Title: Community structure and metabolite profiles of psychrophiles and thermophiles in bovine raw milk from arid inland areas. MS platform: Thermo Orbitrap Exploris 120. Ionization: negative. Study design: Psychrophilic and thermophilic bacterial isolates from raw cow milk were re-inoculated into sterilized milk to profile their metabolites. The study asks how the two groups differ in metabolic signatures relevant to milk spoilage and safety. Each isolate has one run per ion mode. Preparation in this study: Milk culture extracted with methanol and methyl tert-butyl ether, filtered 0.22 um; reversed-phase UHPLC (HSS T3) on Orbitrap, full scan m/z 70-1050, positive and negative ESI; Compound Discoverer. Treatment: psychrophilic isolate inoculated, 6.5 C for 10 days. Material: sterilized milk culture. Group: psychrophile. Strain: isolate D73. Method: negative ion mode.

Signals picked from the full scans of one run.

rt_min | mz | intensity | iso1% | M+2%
5.27 | 185.1911 | 1.2e4 | - | -
5.28 | 118.9270 | 7.2e4 | - | -
5.28 | 572.3464 | 3.1e4 | - | -
5.28 | 257.1762 | 2.7e4 | - | -
5.28 | 357.1009 | 2.5e4 | - | -
5.28 | 659.0107 | 1.5e4 | - | -
5.28 | 635.3427 | 1.5e4 | - | -
5.28 | 137.9868 | 1.5e4 | - | -
5.28 | 185.0092 | 1.3e4 | - | -
5.28 | 393.2680 | 1.3e4 | - | -
5.28 | 387.2869 | 3.8e4 | - | -
5.28 | 215.0516 | 3.5e4 | - | -
5.28 | 971.1847 | 2.2e4 | - | -
5.29 | 785.1760 | 3.8e4 | 53 | -
5.29 | 334.0511 | 1.8e4 | - | -
5.29 | 600.0437 | 1.6e4 | - | -
5.29 | 653.1624 | 1.8e4 | - | -
5.29 | 538.9857 | 1.7e4 | - | -
5.29 | 433.1926 | 1.6e4 | - | -
5.29 | 151.0402 | 1.5e4 | - | -
5.29 | 512.9606 | 1.4e4 | - | -
5.30 | 737.1593 | 6.0e4 | - | -
5.31 | 313.2388 | 4.1e4 | - | -
5.31 | 513.3592 | 3.7e4 | - | -
5.31 | 329.1798 | 3.3e4 | - | -
5.31 | 837.0838 | 2.5e4 | - | -
5.31 | 138.8902 | 1.3e4 | - | -
5.31 | 353.0313 | 4.1e4 | - | -
5.31 | 299.0442 | 2.9e4 | - | -
5.31 | 378.0536 | 2.5e4 | - | -
5.31 | 198.9886 | 1.5e4 | - | -
5.31 | 351.0342 | 7.7e4 | - | -
5.31 | 309.1533 | 6.0e4 | - | -
5.31 | 298.0473 | 4.0e4 | - | -
5.31 | 153.8687 | 1.8e4 | - | -
5.31 | 271.1202 | 1.7e4 | - | -
5.31 | 180.9895 | 1.4e4 | - | -
5.32 | 559.1406 | 1.2e5 | 43 | -
5.32 | 118.9270 | 7.7e4 | - | -
5.32 | 365.1404 | 7.2e4 | 26 | -
